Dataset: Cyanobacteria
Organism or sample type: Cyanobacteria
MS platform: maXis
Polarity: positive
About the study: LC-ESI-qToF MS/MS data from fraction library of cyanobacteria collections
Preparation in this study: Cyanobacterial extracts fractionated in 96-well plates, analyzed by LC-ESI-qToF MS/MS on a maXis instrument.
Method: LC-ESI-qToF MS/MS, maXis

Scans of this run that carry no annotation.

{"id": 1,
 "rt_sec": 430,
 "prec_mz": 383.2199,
 "MZ": [101.004,149.095,185.155,211.112,295.192,345.155,364.906,381.218,381.702,383.219],
 "abundance": [0.05,0.06,0.05,0.05,0.05,0.05,0.05,0.14,0.05,1.00]}

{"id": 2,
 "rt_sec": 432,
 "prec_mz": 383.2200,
 "MZ": [121.063,145.105,192.077,209.110,249.151,279.129,316.068,335.260,376.050,383.219],
 "abundance": [0.03,0.03,0.04,0.03,0.03,0.03,0.04,0.03,0.03,1.00]}

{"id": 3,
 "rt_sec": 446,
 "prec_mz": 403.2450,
 "MZ": [135.005,234.090,236.134,241.169,284.185,285.122,319.236,329.176,385.175,403.245],
 "abundance": [0.06,0.20,0.04,0.07,0.06,0.05,0.05,0.08,0.06,1.00]}

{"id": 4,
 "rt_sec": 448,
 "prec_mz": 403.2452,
 "MZ": [119.081,157.032,197.087,234.090,235.099,275.980,338.197,400.711,401.231,403.246],
 "abundance": [0.06,0.06,0.07,0.11,0.09,0.07,0.06,0.06,0.12,1.00]}

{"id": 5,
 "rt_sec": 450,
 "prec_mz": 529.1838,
 "MZ": [116.053,118.047,172.115,173.114,174.109,256.061,286.039,500.145,502.144,529.183],
 "abundance": [0.16,0.07,0.35,0.08,0.08,0.08,0.09,0.13,0.12,1.00]}

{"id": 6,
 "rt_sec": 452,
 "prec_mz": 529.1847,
 "MZ": [110.976,116.052,172.115,173.115,203.136,286.032,288.040,500.145,526.295,529.182],
 "abundance": [0.05,0.26,0.37,0.06,0.05,0.08,0.08,0.08,0.10,1.00]}

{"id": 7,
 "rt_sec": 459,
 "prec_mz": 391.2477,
 "MZ": [149.022,229.068,235.130,316.197,331.075,342.236,343.223,348.876,389.049,391.245],
 "abundance": [0.08,0.11,0.12,0.12,0.17,0.08,0.11,0.09,0.08,1.00]}

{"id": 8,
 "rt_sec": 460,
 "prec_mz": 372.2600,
 "MZ": [107.088,132.099,150.102,195.147,219.821,234.930,293.214,294.216,369.434,372.257],
 "abundance": [0.17,0.19,0.19,0.19,0.17,0.17,0.27,0.37,0.18,1.00]}

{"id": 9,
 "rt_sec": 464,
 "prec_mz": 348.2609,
 "MZ": [149.097,152.990,162.139,163.072,172.111,195.175,208.074,281.904,297.118,348.258],
 "abundance": [0.27,0.25,0.30,0.24,0.32,0.26,0.25,0.24,0.50,1.00]}

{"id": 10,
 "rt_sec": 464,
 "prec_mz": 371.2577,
 "MZ": [135.117,187.049,245.062,253.089,277.070,333.080,368.225,369.120,369.234,371.256],
 "abundance": [0.06,0.07,0.06,0.08,0.06,0.07,0.11,0.11,0.22,1.00]}

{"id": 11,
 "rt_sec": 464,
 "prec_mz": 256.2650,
 "MZ": [99.075,169.990,194.133,203.141,215.198,238.942,241.189,248.776,254.093,256.264],
 "abundance": [0.04,0.04,0.05,0.04,0.04,0.04,0.04,0.05,0.04,1.00]}

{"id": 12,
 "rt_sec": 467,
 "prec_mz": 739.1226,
 "MZ": [116.053,172.115,173.118,174.111,367.237,401.023,402.025,403.021,735.287,739.117],
 "abundance": [0.34,1.00,0.16,0.07,0.08,0.60,0.14,0.24,0.08,0.50]}

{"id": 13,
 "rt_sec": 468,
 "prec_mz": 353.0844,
 "MZ": [249.079,259.147,281.128,283.125,295.123,297.121,317.103,318.108,319.101,353.081],
 "abundance": [0.19,0.14,0.59,0.22,1.00,0.44,0.91,0.23,0.51,0.44]}

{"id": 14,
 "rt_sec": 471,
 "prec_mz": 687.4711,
 "MZ": [292.226,343.223,344.227,345.232,353.083,367.230,368.229,371.259,683.421,684.431],
 "abundance": [0.07,1.00,0.24,0.09,0.08,0.76,0.20,0.07,0.08,0.08]}

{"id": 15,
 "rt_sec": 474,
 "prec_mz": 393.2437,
 "MZ": [133.059,145.100,164.896,185.034,189.169,208.100,316.207,347.264,391.193,393.240],
 "abundance": [0.05,0.04,0.04,0.05,0.04,0.04,0.09,0.05,0.05,1.00]}

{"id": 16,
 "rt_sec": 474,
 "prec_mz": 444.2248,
 "MZ": [123.043,128.957,208.144,223.130,272.104,273.104,274.103,441.258,441.767,444.220],
 "abundance": [0.14,0.08,0.12,0.08,0.13,0.09,0.10,0.10,0.08,1.00]}

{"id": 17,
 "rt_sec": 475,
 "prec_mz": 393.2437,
 "MZ": [129.070,196.212,212.108,258.946,316.199,317.204,337.919,390.275,391.237,393.240],
 "abundance": [0.01,0.02,0.02,0.02,0.22,0.05,0.02,0.02,0.02,1.00]}

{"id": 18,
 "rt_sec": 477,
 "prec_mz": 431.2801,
 "MZ": [133.084,185.097,226.950,371.190,415.330,428.223,428.306,429.257,429.517,431.278],
 "abundance": [0.11,0.10,0.18,0.12,0.10,0.11,0.12,0.11,0.11,1.00]}

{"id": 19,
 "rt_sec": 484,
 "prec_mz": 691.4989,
 "MZ": [226.952,343.220,345.239,346.242,347.240,367.225,368.243,369.240,370.245,371.242],
 "abundance": [0.05,0.03,1.00,0.28,0.06,0.04,0.03,0.94,0.25,0.07]}

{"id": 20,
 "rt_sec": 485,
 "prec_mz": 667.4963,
 "MZ": [188.105,226.948,321.237,343.226,345.239,346.243,347.239,369.242,424.893,608.169],
 "abundance": [0.05,0.04,0.06,0.08,1.00,0.18,0.07,0.10,0.05,0.04]}

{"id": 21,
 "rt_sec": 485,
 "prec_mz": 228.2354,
 "MZ": [117.985,128.947,131.007,143.998,154.088,194.115,210.217,211.193,226.100,228.233],
 "abundance": [0.10,0.10,0.07,0.08,0.07,0.09,0.14,0.08,0.07,1.00]}

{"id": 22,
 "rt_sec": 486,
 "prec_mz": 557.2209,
 "MZ": [116.052,172.115,173.119,286.042,288.031,406.988,441.838,459.325,555.367,557.213],
 "abundance": [0.24,0.41,0.10,0.09,0.11,0.08,0.08,0.11,0.10,1.00]}

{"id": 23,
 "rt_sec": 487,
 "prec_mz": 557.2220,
 "MZ": [116.053,172.116,173.120,286.034,295.202,403.266,440.133,459.330,483.197,514.159],
 "abundance": [0.22,1.00,0.36,0.26,0.23,0.28,0.22,0.23,0.20,0.20]}

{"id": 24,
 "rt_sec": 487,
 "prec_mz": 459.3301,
 "MZ": [171.080,175.122,177.128,270.126,295.207,373.219,403.257,457.260,457.350,459.325],
 "abundance": [0.10,0.06,0.20,0.08,0.13,0.07,0.09,0.08,0.10,1.00]}

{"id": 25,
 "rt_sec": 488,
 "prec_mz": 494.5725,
 "MZ": [105.071,173.077,288.924,295.191,354.238,379.841,428.210,429.215,430.212,434.250],
 "abundance": [0.32,0.53,0.45,0.32,0.32,0.32,1.00,0.73,0.32,0.36]}

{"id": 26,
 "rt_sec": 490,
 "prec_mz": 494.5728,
 "MZ": [172.099,173.076,219.931,226.953,288.926,369.247,428.211,429.212,448.544,494.566],
 "abundance": [0.09,0.17,0.09,0.13,0.10,0.10,0.19,0.12,0.09,1.00]}

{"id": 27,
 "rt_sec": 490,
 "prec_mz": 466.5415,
 "MZ": [197.096,224.118,327.073,327.176,392.190,397.827,406.225,433.260,463.784,464.319],
 "abundance": [0.49,0.44,0.44,0.48,0.43,0.42,0.57,0.48,1.00,0.72]}

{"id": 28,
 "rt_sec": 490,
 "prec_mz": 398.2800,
 "MZ": [177.092,231.088,259.147,283.169,295.195,307.247,333.241,334.881,351.233,395.276],
 "abundance": [0.59,0.68,0.61,0.58,0.81,0.58,0.59,0.72,1.00,0.59]}

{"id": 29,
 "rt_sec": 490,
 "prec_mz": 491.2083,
 "MZ": [187.096,288.924,296.160,398.228,413.196,428.210,429.216,459.324,473.272,491.210],
 "abundance": [0.23,0.31,0.18,0.20,0.34,1.00,0.31,0.18,0.21,0.21]}

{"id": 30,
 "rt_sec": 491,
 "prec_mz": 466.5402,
 "MZ": [200.119,297.157,327.220,391.202,397.266,426.099,463.276,463.780,464.301,466.534],
 "abundance": [0.05,0.06,0.06,0.09,0.06,0.07,0.07,0.05,0.09,1.00]}

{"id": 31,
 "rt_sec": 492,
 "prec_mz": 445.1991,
 "MZ": [173.121,197.235,215.094,226.145,226.954,306.906,312.896,374.192,442.227,442.308],
 "abundance": [0.71,0.72,0.88,0.63,0.62,1.00,0.62,0.74,0.65,0.68]}

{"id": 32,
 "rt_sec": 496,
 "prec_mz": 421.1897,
 "MZ": [105.069,167.066,194.087,225.128,251.145,274.153,301.159,329.187,342.216,343.223],
 "abundance": [0.59,0.14,0.16,0.17,0.17,0.29,0.34,0.17,1.00,0.19]}

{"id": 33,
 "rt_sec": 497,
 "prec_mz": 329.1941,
 "MZ": [103.059,105.070,173.095,251.143,252.144,253.042,283.193,286.310,327.229,327.276],
 "abundance": [0.04,0.14,0.04,1.00,0.06,0.04,0.04,0.13,0.06,0.04]}

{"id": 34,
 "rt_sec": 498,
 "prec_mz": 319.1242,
 "MZ": [129.045,133.104,139.018,156.145,157.102,258.097,277.171,283.144,284.144,285.139],
 "abundance": [0.10,0.09,0.09,0.11,0.09,0.08,0.09,1.00,0.14,0.61]}

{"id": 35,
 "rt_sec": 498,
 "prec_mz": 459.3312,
 "MZ": [175.114,177.126,178.128,189.127,219.171,241.151,269.186,295.205,457.213,459.325],
 "abundance": [0.08,0.31,0.10,0.11,0.08,0.11,0.15,0.09,0.55,1.00]}

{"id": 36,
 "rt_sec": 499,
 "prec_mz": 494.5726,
 "MZ": [135.116,172.115,219.035,261.162,288.920,417.964,429.214,437.241,451.964,463.081],
 "abundance": [0.25,0.30,0.26,0.27,0.25,0.30,1.00,0.26,0.25,0.26]}

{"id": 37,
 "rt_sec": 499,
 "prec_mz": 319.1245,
 "MZ": [163.112,191.141,243.042,247.168,283.144,284.147,285.145,317.120,317.209,319.122],
 "abundance": [0.10,0.09,0.08,0.08,1.00,0.22,0.14,0.08,0.13,0.81]}

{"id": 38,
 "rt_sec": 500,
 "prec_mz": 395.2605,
 "MZ": [101.004,181.129,204.082,221.116,275.167,319.126,329.254,351.229,393.207,395.255],
 "abundance": [0.07,0.08,0.08,0.07,0.07,0.07,0.06,0.20,0.09,1.00]}

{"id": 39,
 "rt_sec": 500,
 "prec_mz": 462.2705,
 "MZ": [152.141,219.175,244.091,289.132,290.131,393.204,418.272,455.758,460.328,462.265],
 "abundance": [0.19,0.35,0.15,0.21,0.25,0.11,0.13,0.11,0.14,1.00]}

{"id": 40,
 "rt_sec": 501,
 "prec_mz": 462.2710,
 "MZ": [177.138,180.143,243.089,244.099,334.190,418.290,446.868,459.327,460.329,462.264],
 "abundance": [0.08,0.08,0.09,0.21,0.08,0.08,0.08,0.15,0.17,1.00]}

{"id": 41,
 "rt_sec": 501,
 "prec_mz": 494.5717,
 "MZ": [172.123,220.940,226.950,325.366,373.746,395.165,420.425,429.216,430.213,494.566],
 "abundance": [0.05,0.06,0.05,0.05,0.05,0.04,0.05,0.24,0.05,1.00]}

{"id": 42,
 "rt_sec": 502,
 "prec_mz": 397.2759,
 "MZ": [111.116,296.294,299.155,317.904,320.250,336.066,395.168,395.255,395.319,397.270],
 "abundance": [0.07,0.06,0.06,0.06,0.06,0.06,0.06,0.27,0.08,1.00]}

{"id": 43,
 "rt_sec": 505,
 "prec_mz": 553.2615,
 "MZ": [141.069,156.133,211.098,226.951,236.951,317.205,419.182,530.801,551.355,553.256],
 "abundance": [0.06,0.06,0.06,0.09,0.06,0.06,0.14,0.06,0.19,1.00]}

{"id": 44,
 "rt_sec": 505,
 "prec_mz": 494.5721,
 "MZ": [111.116,156.952,217.122,226.948,258.155,288.921,344.228,445.196,492.371,494.566],
 "abundance": [0.06,0.05,0.11,0.06,0.12,0.07,0.05,0.06,0.06,1.00]}

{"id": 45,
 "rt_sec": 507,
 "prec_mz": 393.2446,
 "MZ": [149.021,167.034,187.042,211.141,215.174,334.147,377.372,391.030,391.253,393.239],
 "abundance": [0.05,0.03,0.03,0.03,0.03,0.03,0.03,0.03,0.05,1.00]}

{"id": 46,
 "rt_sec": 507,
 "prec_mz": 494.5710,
 "MZ": [133.102,158.968,226.951,260.070,271.325,294.946,299.071,365.278,491.287,494.565],
 "abundance": [0.06,0.08,0.06,0.10,0.06,0.09,0.06,0.07,0.11,1.00]}

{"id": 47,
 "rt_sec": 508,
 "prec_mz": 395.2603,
 "MZ": [130.839,150.101,162.143,173.069,283.196,357.207,359.200,367.163,393.239,395.256],
 "abundance": [0.01,0.01,0.02,0.01,0.01,0.01,0.01,0.01,0.24,1.00]}

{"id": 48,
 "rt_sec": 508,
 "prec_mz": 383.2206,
 "MZ": [116.054,118.046,172.115,173.118,174.112,202.177,350.772,381.236,381.291,383.215],
 "abundance": [0.13,0.04,0.99,0.21,0.05,0.04,0.05,0.04,0.04,1.00]}

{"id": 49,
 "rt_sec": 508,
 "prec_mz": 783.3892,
 "MZ": [116.053,156.139,157.143,172.115,423.156,425.155,426.159,439.132,471.104,783.384],
 "abundance": [0.13,0.31,0.15,0.61,1.00,0.45,0.26,0.20,0.13,0.58]}

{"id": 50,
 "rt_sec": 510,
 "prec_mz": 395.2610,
 "MZ": [114.067,129.065,165.064,172.115,298.101,303.905,348.193,350.261,378.718,393.211],
 "abundance": [0.25,0.23,0.28,0.23,0.23,0.25,0.25,0.23,0.23,1.00]}

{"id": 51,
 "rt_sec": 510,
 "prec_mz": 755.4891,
 "MZ": [116.053,172.115,383.216,384.219,395.255,396.260,397.266,398.277,399.190,400.191],
 "abundance": [0.10,0.58,0.90,0.21,1.00,0.19,0.17,0.08,0.53,0.13]}

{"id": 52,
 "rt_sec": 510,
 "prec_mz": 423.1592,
 "MZ": [116.051,131.085,156.143,172.116,322.100,362.855,383.216,384.218,384.264,385.217],
 "abundance": [0.06,0.05,0.05,0.30,0.05,0.05,1.00,0.46,0.05,0.16]}

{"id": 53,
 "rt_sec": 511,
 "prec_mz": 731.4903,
 "MZ": [116.052,172.116,173.115,369.239,370.243,371.257,372.261,383.215,384.219,385.213],
 "abundance": [0.10,0.42,0.10,0.56,0.12,0.40,0.18,1.00,0.18,0.19]}

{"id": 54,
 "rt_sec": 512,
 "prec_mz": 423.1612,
 "MZ": [156.140,158.968,172.114,194.038,342.213,344.228,346.244,383.215,384.219,385.213],
 "abundance": [0.06,0.06,0.08,0.06,0.07,0.08,0.12,1.00,0.17,0.08]}

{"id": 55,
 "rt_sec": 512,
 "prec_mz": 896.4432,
 "MZ": [156.148,384.216,485.265,536.204,537.208,538.201,539.201,580.236,831.515,896.433],
 "abundance": [0.05,0.05,0.04,1.00,0.39,0.53,0.19,0.05,0.04,0.32]}

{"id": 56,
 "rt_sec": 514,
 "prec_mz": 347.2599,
 "MZ": [79.061,133.102,157.099,189.130,189.160,251.197,303.231,345.185,345.238,347.255],
 "abundance": [0.06,0.06,0.06,0.08,0.06,0.06,0.10,0.06,0.22,1.00]}

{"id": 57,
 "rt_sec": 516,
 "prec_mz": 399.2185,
 "MZ": [156.139,399.213],
 "abundance": [0.01,1.00]}

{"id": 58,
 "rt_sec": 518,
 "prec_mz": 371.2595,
 "MZ": [145.104,156.048,169.108,191.144,327.235,368.427,369.238,369.267,369.380,371.256],
 "abundance": [0.05,0.06,0.05,0.07,0.05,0.10,0.08,0.05,0.19,1.00]}

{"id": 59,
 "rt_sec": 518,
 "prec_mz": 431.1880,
 "MZ": [226.954,230.170,310.286,382.845,390.212,391.262,397.228,428.407,429.215,431.182],
 "abundance": [0.20,0.09,0.09,0.09,0.09,0.11,0.09,0.09,0.36,1.00]}

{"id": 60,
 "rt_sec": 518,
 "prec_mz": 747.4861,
 "MZ": [201.961,371.252,372.262,395.252,399.210,399.707,400.210,401.210,424.187,596.201],
 "abundance": [0.05,0.11,0.07,0.12,1.00,0.06,0.23,0.10,0.05,0.07]}
